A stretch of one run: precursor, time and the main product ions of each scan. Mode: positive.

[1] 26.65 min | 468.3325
296.3690 2
312.3653 7
425.3286 7
448.4309 4
449.4235 21
450.4004 100
451.4173 4

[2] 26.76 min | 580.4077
478.3264 3
496.3762 100
497.3950 20
524.2938 11
525.2958 4
562.3876 11
563.3253 3

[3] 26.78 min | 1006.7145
273.1504 33
277.1681 84
291.2375 100
295.2501 84
333.2647 33
351.2418 43
505.4260 26
515.4664 40
517.5020 25
529.5092 35
533.4786 23
535.4734 35
627.5674 37
641.4961 77
645.6780 43
659.5370 55
988.8408 28
989.8409 58

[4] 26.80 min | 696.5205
171.0786 51
172.1404 2
227.1604 100
228.2040 4
271.2249 2
359.3131 4
490.4274 2
599.5778 6
611.3030 5
638.5078 6
678.4183 10
679.4955 16

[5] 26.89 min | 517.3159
117.1359 8
321.0558 27
323.1609 46
339.3474 6
429.4096 10
432.7218 12
439.2980 6
441.4605 6
443.2955 9
453.8696 8
457.4060 25
458.2112 6
459.3586 13
460.1163 6
461.2013 8
494.9712 7
499.3336 100
500.3216 17

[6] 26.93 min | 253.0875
59.0634 24
111.0798 5
123.1230 5
137.0443 6
138.1223 5
139.1492 7
151.1899 4
169.0129 7
176.8717 8
192.9823 37
194.9936 56
196.1132 18
207.1394 8
211.0017 52
217.1503 7
234.2345 5
235.1582 100
236.1838 12

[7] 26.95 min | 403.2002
283.2528 5
291.0928 7
300.3567 2
329.2022 4
343.3117 3
347.1502 100
348.2077 7
357.2652 3
375.3659 2
385.1706 19
386.1324 2

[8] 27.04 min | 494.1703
155.0434 2
268.0960 2
291.2914 2
321.2607 3
339.3640 8
409.2214 6
412.2717 3
420.3406 2
434.3857 8
436.3353 6
447.5011 2
448.4518 4
452.4587 2
459.1828 5
464.2491 3
475.5383 48
476.4366 100
477.4062 8

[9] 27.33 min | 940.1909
339.9390 12
566.1349 100
584.2115 19
853.5802 3
854.8265 3
922.9974 6

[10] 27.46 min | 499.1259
96.9990 2
110.8807 2
112.0012 2
128.9530 3
138.8772 2
338.0286 4
340.2975 3
366.0223 11
499.1271 100

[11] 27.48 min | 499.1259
237.1405 12
327.2931 15
347.4223 12
395.2915 13
411.4688 15
414.0374 25
415.0231 16
425.3303 19
439.3588 25
441.3879 38
443.3517 33
453.3036 14
455.2869 33
457.3777 14
480.4983 30
481.4219 100
482.4325 35
490.9471 19

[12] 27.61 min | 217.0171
111.0860 7
114.9556 2
129.0697 5
130.0244 4
155.0068 41
157.0375 100
158.1730 5
161.0730 4
173.0829 52
174.0421 2
175.0618 17
176.0348 10
189.1133 8
199.0942 55

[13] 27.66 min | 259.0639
114.9131 11
148.8384 4
156.9604 9
166.0689 5
190.1370 4
197.2023 4
217.0171 18
259.0646 100

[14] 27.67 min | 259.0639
105.0740 19
109.0934 14
129.1012 22
136.9241 15
149.1231 21
161.0836 24
175.0936 51
176.9277 25
185.1960 53
199.0778 39
200.1442 31
201.1698 33
203.2530 44
213.2499 24
215.2656 26
217.1083 46
241.1214 100
242.2255 40

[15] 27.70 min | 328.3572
156.1424 14
174.9457 5
212.1838 15
213.2226 5
251.0759 15
252.9734 28
254.2617 14
267.2743 7
268.1985 12
269.2128 4
270.1658 5
286.1192 6
293.3062 6
298.2499 27
299.3399 5
300.2982 38
310.2799 100
311.1735 62

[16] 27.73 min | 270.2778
60.0177 10
83.0077 17
85.0858 30
111.1062 29
130.1102 17
142.1111 14
158.2053 17
172.1519 36
184.9974 23
198.2257 11
200.1892 36
207.0397 13
211.2537 13
214.2404 43
228.1929 37
235.2540 18
252.2847 100
253.2387 84

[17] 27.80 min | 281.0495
71.0757 4
97.1350 6
109.0363 6
123.0956 7
137.1527 5
151.1766 7
163.1584 4
165.1904 5
179.1341 6
203.1974 4
221.2184 9
223.1549 6
235.2552 8
245.2264 39
246.2076 10
262.2584 6
263.2602 100
264.2808 31

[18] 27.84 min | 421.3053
154.9882 6
175.0131 7
221.1895 7
293.2654 4
305.2708 7
309.2843 6
321.2998 4
333.2859 7
347.3338 6
361.4142 18
363.1873 10
375.4521 10
376.4643 11
379.2793 5
385.3028 7
403.4216 100
404.3910 19
412.0663 4

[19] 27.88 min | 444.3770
245.1370 5
289.1408 4
295.9699 10
300.3722 68
311.2652 25
312.3098 8
325.3885 14
358.6793 7
384.2606 6
386.4334 9
387.2160 4
388.2966 15
398.3890 6
400.1138 6
409.4328 8
426.3708 100
427.2678 30
429.1197 6

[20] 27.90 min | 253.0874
109.0387 5
123.0497 6
125.1197 4
137.0582 7
138.1148 9
141.1155 4
168.9749 4
174.9328 7
193.0580 27
195.0453 54
196.1942 20
197.1477 8
207.2522 14
211.0112 72
217.1828 8
234.2962 4
235.2270 100
236.2578 16

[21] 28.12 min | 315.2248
117.0695 3
128.9535 1
273.9758 1
296.3305 6
297.3337 7
315.2260 100

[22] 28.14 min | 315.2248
117.1306 23
147.0453 4
203.2021 5
219.1397 6
231.2480 7
241.2861 10
255.1397 17
257.1496 6
259.1193 9
269.0693 6
273.2236 10
279.3022 5
283.1872 3
285.3106 5
296.3442 68
297.3286 100
298.2609 26
307.3117 5

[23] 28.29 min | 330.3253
229.0646 3
253.0190 3
270.2191 11
272.2860 2
312.2664 37
313.2954 100

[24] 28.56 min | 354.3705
97.0704 2
99.0631 2
102.9962 48
111.0722 2
175.0276 35
221.1542 2
266.7778 5
268.9631 2
294.3183 12
298.3368 2
301.2416 2
309.3730 12
312.3033 5
319.3002 6
336.2935 100
337.2778 25

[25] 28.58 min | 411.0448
183.1386 4
216.9590 100
279.2879 3
327.0207 3
329.2829 5
337.2861 4
350.2996 3
351.2607 10
352.3755 7
353.2003 5
365.3899 3
369.2920 3
374.4248 3
392.4058 20
393.3252 30
394.3790 7
395.3929 18
396.3860 9

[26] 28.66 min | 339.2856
81.0344 10
83.0670 7
95.0523 12
109.1214 8
111.0568 8
123.1343 8
163.1855 8
177.1992 9
225.2494 7
251.2237 9
255.2805 6
265.2681 8
279.2886 7
281.2674 7
297.1517 6
303.3427 35
321.2900 100
322.4018 9

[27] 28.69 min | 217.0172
114.0557 3
115.0736 2
123.1563 4
129.0230 12
130.0278 5
132.9296 3
145.0555 3
155.0118 48
157.0768 100
158.0435 10
160.1169 3
161.1075 3
173.0234 48
174.8971 3
175.9370 22
189.1568 5
199.1404 70

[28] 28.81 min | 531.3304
361.1826 10
441.3680 7
446.0302 20
447.0503 13
457.3654 9
468.2769 8
471.1501 23
472.5129 13
473.3676 28
474.1903 8
475.2787 79
486.8373 9
488.3950 8
496.2900 8
503.6040 8
513.4104 100
514.4554 15
522.4510 18

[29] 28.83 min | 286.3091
105.0074 5
123.0697 2
136.0103 3
155.0950 4
177.1196 7
226.2363 5
227.0964 7
229.1479 7
238.1477 2
244.2080 4
244.9197 3
254.1708 3
268.3037 100
269.1896 19
276.7920 3
286.3059 58

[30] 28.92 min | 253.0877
59.0265 27
137.1242 5
151.0948 8
153.1299 9
165.1664 4
169.1048 5
175.2112 5
177.0981 5
178.2099 5
179.1407 6
183.1329 4
193.0959 41
195.0472 51
196.1763 17
211.0653 71
223.2467 4
235.2081 100
236.1561 18

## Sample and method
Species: Homo sapiens
Instrument: LTQ Orbitrap Velos
Preparation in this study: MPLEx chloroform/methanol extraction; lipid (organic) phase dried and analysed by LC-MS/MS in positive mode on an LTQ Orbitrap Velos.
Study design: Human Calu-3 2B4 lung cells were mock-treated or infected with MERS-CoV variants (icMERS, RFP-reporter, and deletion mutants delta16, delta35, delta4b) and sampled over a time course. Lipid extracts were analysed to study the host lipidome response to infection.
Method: lipidomics, positive mode
Treatment: MERS-CoV delta16 mutant infection
Material: Calu-3 2B4 cells
Time: 0 hours
Study: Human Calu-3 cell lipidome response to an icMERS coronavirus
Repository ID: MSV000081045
